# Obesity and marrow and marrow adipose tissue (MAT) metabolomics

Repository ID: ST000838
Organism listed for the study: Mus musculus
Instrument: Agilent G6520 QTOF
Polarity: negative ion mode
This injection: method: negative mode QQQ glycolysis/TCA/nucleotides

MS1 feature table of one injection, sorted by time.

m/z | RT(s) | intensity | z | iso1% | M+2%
157.100 | 1168 | 1.2e3 | - | - | -
59.015 | 1169 | 2.4e3 | - | - | -
431.020 | 1173 | 2.2e3 | - | - | -
331.042 | 1173 | 2.2e3 | - | - | -
427.016 | 1173 | 1.7e3 | - | - | -
665.098 | 1173 | 1.7e3 | 1 | 28 | 25
681.072 | 1173 | 1.3e3 | 1 | 32 | -
315.073 | 1173 | 1.0e3 | - | - | -
351.032 | 1174 | 3.5e3 | - | - | -
59.015 | 1186 | 2.6e3 | - | - | -
294.094 | 1187 | 3.2e3 | - | - | -
351.041 | 1187 | 3.0e3 | - | - | -
957.191 | 1187 | 2.6e3 | 1 | 40 | 34
973.165 | 1187 | 1.7e3 | 1 | 44 | -
215.070 | 1187 | 1.1e3 | - | - | -
187.075 | 1188 | 3.9e3 | 1 | 13 | -
330.045 | 1188 | 2.5e3 | - | - | -
114.057 | 1188 | 2.3e3 | - | - | -
941.218 | 1188 | 1.5e3 | 1 | 34 | -
333.042 | 1188 | 1.4e3 | - | - | -
158.104 | 1190 | 1.0e3 | - | - | -
157.100 | 1199 | 3.8e3 | - | - | -
201.090 | 1199 | 3.4e3 | - | - | -
143.084 | 1199 | 3.2e3 | - | - | -
159.115 | 1199 | 3.0e3 | - | - | -
203.106 | 1199 | 2.6e3 | - | - | -
315.071 | 1199 | 1.1e3 | - | - | -
275.020 | 1205 | 1.4e3 | - | - | -
766.841 | 1206 | 4.3e3 | 2 | 91 | -
731.323 | 1206 | 1.6e3 | 2 | 68 | -
911.888 | 1206 | 1.4e3 | 2 | 65 | -
247.092 | 1208 | 1.6e3 | - | - | -
59.015 | 1213 | 2.2e3 | - | - | -
364.893 | 1215 | 1.5e3 | - | - | -
284.270 | 1215 | 1.5e3 | - | - | -
117.021 | 1215 | 1.4e3 | - | - | -
407.282 | 1215 | 1.3e3 | - | - | -
207.071 | 1215 | 1.3e3 | - | - | -
503.283 | 1215 | 1.2e3 | - | - | -
174.952 | 1215 | 1.0e3 | - | - | -
487.286 | 1216 | 3.6e3 | 1 | 30 | 55
447.278 | 1216 | 3.6e3 | 1 | 38 | -
175.044 | 1216 | 3.6e3 | - | - | -
461.272 | 1216 | 3.1e3 | 1 | 27 | 37
154.948 | 1216 | 2.5e3 | - | - | -
210.932 | 1216 | 2.1e3 | - | - | -
433.297 | 1216 | 1.7e3 | - | - | -
247.043 | 1216 | 1.6e3 | - | - | -
233.924 | 1216 | 1.4e3 | - | - | -
234.924 | 1216 | 1.4e3 | - | - | -
292.894 | 1216 | 1.4e3 | - | - | -
310.904 | 1216 | 1.2e3 | - | - | -
336.901 | 1216 | 1.1e3 | - | - | -
325.019 | 1216 | 1.0e3 | - | - | -
258.924 | 1216 | 1.0e3 | - | - | -
233.927 | 1217 | 1.2e3 | - | - | -
372.979 | 1220 | 1.5e3 | - | - | -
621.134 | 1221 | 1.0e3 | - | - | -
505.094 | 1226 | 1.4e3 | - | - | -
293.998 | 1228 | 1.3e3 | - | - | -
213.003 | 1229 | 4.5e3 | - | - | -
147.031 | 1229 | 3.8e3 | - | - | -
87.010 | 1229 | 3.3e3 | - | - | -
228.978 | 1229 | 3.0e3 | - | - | -
372.974 | 1229 | 2.9e3 | 1 | 29 | -
250.979 | 1229 | 2.2e3 | - | - | -
270.962 | 1229 | 1.9e3 | - | - | -
422.009 | 1229 | 1.7e3 | - | - | -
464.970 | 1229 | 1.5e3 | - | - | -
154.999 | 1229 | 1.2e3 | - | - | -
288.934 | 1229 | 1.1e3 | - | - | -
448.998 | 1229 | 9.9e2 | - | - | -
458.961 | 1230 | 1.5e3 | - | - | -
502.935 | 1230 | 1.3e3 | 1 | 40 | -
423.006 | 1230 | 1.3e3 | - | - | -
256.238 | 1233 | 1.1e3 | - | - | -
67.020 | 1233 | 1.1e3 | - | - | -
406.035 | 1234 | 4.3e3 | - | - | -
656.995 | 1234 | 1.1e3 | - | - | -
329.038 | 1235 | 1.6e3 | - | - | -
521.066 | 1235 | 1.1e3 | - | - | -
505.095 | 1236 | 1.5e3 | - | - | -
59.015 | 1238 | 3.4e3 | - | - | -
391.034 | 1239 | 1.6e3 | - | - | -
407.033 | 1240 | 1.1e3 | - | - | -
85.030 | 1244 | 4.5e3 | - | - | -
279.234 | 1244 | 1.3e3 | - | - | -
286.933 | 1245 | 1.1e3 | - | - | -
329.036 | 1247 | 1.3e3 | - | - | -
286.919 | 1253 | 1.9e3 | - | - | -
583.258 | 1253 | 1.7e3 | 1 | 38 | -
59.015 | 1258 | 3.9e3 | - | - | -
173.008 | 1258 | 3.3e3 | - | - | -
193.027 | 1258 | 1.7e3 | - | - | -
191.146 | 1265 | 1.0e3 | - | - | -
256.238 | 1270 | 1.0e3 | - | - | -
210.935 | 1276 | 1.1e3 | - | - | -
247.043 | 1285 | 1.2e3 | - | - | -
59.015 | 1288 | 3.3e3 | - | - | -
208.936 | 1298 | 4.3e3 | - | - | -
233.925 | 1298 | 1.7e3 | - | - | -
310.903 | 1298 | 1.3e3 | - | - | -
463.269 | 1298 | 1.2e3 | - | - | -
487.286 | 1299 | 2.6e3 | 1 | 36 | 57
461.271 | 1299 | 2.2e3 | - | - | -
364.892 | 1299 | 1.6e3 | - | - | -
281.250 | 1299 | 1.4e3 | - | - | -
433.298 | 1299 | 1.2e3 | - | - | -
284.269 | 1299 | 1.0e3 | - | - | -
162.840 | 1302 | 1.4e3 | - | - | -
312.911 | 1302 | 1.0e3 | - | - | -
292.893 | 1305 | 1.3e3 | - | - | -
256.240 | 1305 | 1.0e3 | - | - | -
59.015 | 1308 | 2.0e3 | - | - | -
336.901 | 1308 | 1.1e3 | - | - | -
247.042 | 1310 | 1.0e3 | - | - | -
59.015 | 1316 | 3.0e3 | - | - | -
345.007 | 1317 | 2.3e3 | - | - | -
154.948 | 1317 | 2.2e3 | - | - | -
160.843 | 1317 | 1.9e3 | - | - | -
281.250 | 1318 | 1.4e3 | - | - | -
234.924 | 1318 | 1.1e3 | - | - | -
197.809 | 1337 | 1.3e3 | - | - | -
806.826 | 1344 | 1.1e3 | 2 | 93 | -
258.923 | 1356 | 1.0e3 | - | - | -
195.812 | 1359 | 1.1e3 | - | - | -
247.043 | 1360 | 1.2e3 | - | - | -
247.043 | 1415 | 1.6e3 | - | - | -
191.021 | 1420 | 3.1e3 | - | - | -
283.267 | 1425 | 2.9e3 | - | - | -
59.015 | 1431 | 3.4e3 | - | - | -
197.809 | 1441 | 1.0e3 | - | - | -
191.021 | 1447 | 2.8e3 | - | - | -
283.264 | 1452 | 1.4e3 | - | - | -
247.041 | 1453 | 1.0e3 | - | - | -
59.014 | 1457 | 1.8e3 | - | - | -
162.840 | 1459 | 1.1e3 | - | - | -
59.015 | 1463 | 3.0e3 | - | - | -
174.956 | 1472 | 1.2e3 | - | - | -
292.893 | 1481 | 2.0e3 | - | - | -
247.040 | 1488 | 1.0e3 | - | - | -
59.015 | 1490 | 1.6e3 | - | - | -
247.042 | 1513 | 1.4e3 | - | - | -
489.285 | 1538 | 1.1e3 | - | - | -
335.907 | 1538 | 1.0e3 | - | - | -
336.901 | 1539 | 4.3e3 | - | - | -
364.891 | 1539 | 3.2e3 | 1 | 26 | -
233.926 | 1539 | 2.7e3 | - | - | -
312.909 | 1539 | 2.6e3 | - | - | -
474.846 | 1539 | 1.1e3 | - | - | -
257.926 | 1539 | 1.1e3 | - | - | -
311.909 | 1548 | 1.1e3 | - | - | -
258.924 | 1556 | 4.1e3 | - | - | -
366.890 | 1556 | 1.7e3 | - | - | -
314.910 | 1556 | 1.2e3 | - | - | -
209.936 | 1556 | 1.1e3 | - | - | -
59.015 | 1557 | 2.7e3 | - | - | -
287.915 | 1557 | 1.8e3 | - | - | -
337.901 | 1557 | 1.5e3 | - | - | -
474.842 | 1557 | 1.1e3 | - | - | -
396.868 | 1562 | 2.7e3 | - | - | -
310.905 | 1563 | 3.0e3 | - | - | -
312.908 | 1569 | 2.4e3 | - | - | -
173.959 | 1569 | 1.6e3 | - | - | -
335.904 | 1569 | 1.3e3 | - | - | -
314.906 | 1576 | 1.2e3 | - | - | -
59.015 | 1577 | 2.8e3 | - | - | -
474.844 | 1577 | 1.1e3 | - | - | -
370.871 | 1580 | 1.7e3 | - | - | -
257.925 | 1580 | 1.0e3 | - | - | -
312.910 | 1582 | 2.6e3 | - | - | -
337.900 | 1583 | 1.5e3 | - | - | -
174.957 | 1588 | 1.4e3 | - | - | -
325.020 | 1588 | 1.4e3 | - | - | -
210.933 | 1592 | 3.8e3 | - | - | -
292.894 | 1592 | 3.6e3 | - | - | -
234.924 | 1592 | 2.7e3 | - | - | -
366.889 | 1592 | 2.0e3 | - | - | -
287.914 | 1592 | 1.9e3 | - | - | -
330.922 | 1592 | 1.5e3 | - | - | -
209.936 | 1592 | 1.0e3 | - | - | -
191.023 | 1597 | 1.8e3 | - | - | -
503.278 | 1617 | 1.0e3 | - | - | -
59.015 | 1618 | 2.0e3 | - | - | -
487.286 | 1628 | 3.3e3 | - | - | -
433.299 | 1628 | 1.8e3 | - | - | -
461.272 | 1629 | 2.7e3 | - | - | -
407.284 | 1631 | 1.2e3 | - | - | -
59.015 | 1633 | 2.6e3 | - | - | -
256.238 | 1642 | 1.2e3 | - | - | -
489.281 | 1643 | 2.0e3 | 1 | 24 | -
503.278 | 1644 | 1.4e3 | - | - | -
1078.845 | 1644 | 1.3e3 | - | - | -
311.171 | 1646 | 1.0e3 | - | - | -
281.250 | 1647 | 1.2e3 | - | - | -
621.322 | 1647 | 1.1e3 | - | - | -
585.346 | 1649 | 1.0e3 | 1 | 42 | -
488.283 | 1651 | 1.1e3 | - | - | -
249.034 | 1652 | 1.1e3 | - | - | -
234.923 | 1667 | 1.1e3 | - | - | -
249.037 | 1677 | 1.3e3 | - | - | -
292.893 | 1677 | 1.2e3 | - | - | -
488.286 | 1678 | 1.1e3 | - | - | -
59.015 | 1679 | 1.8e3 | - | - | -
310.902 | 1680 | 1.1e3 | - | - | -
258.923 | 1682 | 1.6e3 | - | - | -
287.913 | 1683 | 1.0e3 | - | - | -
233.925 | 1684 | 1.5e3 | - | - | -
463.270 | 1684 | 1.4e3 | - | - | -
366.888 | 1686 | 1.1e3 | - | - | -
433.298 | 1693 | 1.0e3 | - | - | -
59.014 | 1700 | 1.7e3 | - | - | -
284.269 | 1701 | 1.0e3 | - | - | -
59.015 | 1706 | 3.6e3 | - | - | -
249.035 | 1710 | 1.6e3 | - | - | -
312.908 | 1710 | 1.1e3 | - | - | -
366.887 | 1710 | 1.0e3 | - | - | -
292.894 | 1711 | 1.4e3 | - | - | -
59.014 | 1727 | 1.9e3 | - | - | -
249.032 | 1736 | 1.7e3 | - | - | -
281.251 | 1736 | 1.2e3 | - | - | -
287.913 | 1743 | 1.1e3 | - | - | -
59.015 | 1750 | 2.1e3 | - | - | -
59.015 | 1772 | 1.6e3 | - | - | -
421.228 | 1779 | 1.1e3 | - | - | -
327.022 | 1780 | 1.1e3 | - | - | -
233.928 | 1781 | 1.7e3 | - | - | -
488.284 | 1783 | 1.1e3 | - | - | -
233.926 | 1784 | 2.1e3 | - | - | -
249.034 | 1786 | 2.6e3 | - | - | -
461.272 | 1788 | 2.0e3 | 1 | 35 | -
312.909 | 1789 | 1.5e3 | - | - | -
501.271 | 1791 | 1.1e3 | - | - | -
470.258 | 1792 | 1.1e3 | - | - | -
292.894 | 1793 | 2.0e3 | - | - | -
421.230 | 1797 | 1.1e3 | - | - | -
327.018 | 1804 | 1.0e3 | - | - | -
345.092 | 1810 | 1.5e3 | - | - | -
174.956 | 1815 | 1.1e3 | - | - | -
503.279 | 1817 | 1.2e3 | - | - | -
501.267 | 1819 | 1.0e3 | - | - | -
268.903 | 1825 | 1.1e3 | - | - | -
311.171 | 1826 | 1.0e3 | - | - | -
256.238 | 1832 | 1.7e3 | - | - | -
233.925 | 1833 | 2.0e3 | - | - | -
279.235 | 1837 | 1.1e3 | - | - | -
227.203 | 1842 | 1.0e3 | - | - | -
336.901 | 1844 | 1.7e3 | 1 | 30 | -
339.036 | 1844 | 1.4e3 | - | - | -
489.280 | 1849 | 1.4e3 | - | - | -
268.903 | 1851 | 1.1e3 | - | - | -
312.908 | 1852 | 1.5e3 | - | - | -
292.893 | 1860 | 1.9e3 | - | - | -
59.015 | 1861 | 1.7e3 | - | - | -
274.054 | 1861 | 1.4e3 | - | - | -
227.202 | 1861 | 1.1e3 | - | - | -
366.892 | 1869 | 1.0e3 | - | - | -
233.926 | 1872 | 2.2e3 | - | - | -
366.889 | 1876 | 1.3e3 | - | - | -
470.254 | 1880 | 1.0e3 | - | - | -
197.808 | 1882 | 1.1e3 | - | - | -
489.280 | 1885 | 1.2e3 | - | - | -
327.019 | 1888 | 1.3e3 | - | - | -
292.895 | 1904 | 1.6e3 | - | - | -
227.203 | 1908 | 1.1e3 | - | - | -
312.909 | 1920 | 1.4e3 | - | - | -
330.923 | 1922 | 1.0e3 | - | - | -
327.018 | 1924 | 1.0e3 | - | - | -
232.997 | 1927 | 1.2e3 | - | - | -
160.843 | 1929 | 1.1e3 | - | - | -
339.036 | 1932 | 1.1e3 | - | - | -
274.054 | 1950 | 1.4e3 | - | - | -
327.019 | 1950 | 1.1e3 | - | - | -
621.324 | 1952 | 1.1e3 | - | - | -
421.230 | 1952 | 1.1e3 | - | - | -
268.903 | 1956 | 1.2e3 | - | - | -
232.997 | 1961 | 1.4e3 | - | - | -
59.015 | 1967 | 1.5e3 | - | - | -
325.187 | 1971 | 1.1e3 | - | - | -
621.321 | 1971 | 1.1e3 | 1 | 46 | 49
421.227 | 1972 | 1.1e3 | - | - | -
232.995 | 1976 | 1.3e3 | - | - | -
345.093 | 2005 | 1.2e3 | - | - | -
233.000 | 2006 | 1.2e3 | - | - | -
249.975 | 2016 | 1.1e3 | - | - | -
327.018 | 2027 | 1.0e3 | - | - | -
336.901 | 2043 | 1.3e3 | - | - | -
268.902 | 2045 | 1.2e3 | - | - | -
261.058 | 2049 | 1.1e3 | - | - | -
366.889 | 2074 | 1.1e3 | - | - | -
59.015 | 2079 | 1.5e3 | - | - | -
232.999 | 2081 | 1.1e3 | - | - | -
258.925 | 2091 | 1.3e3 | - | - | -
232.998 | 2095 | 1.2e3 | - | - | -
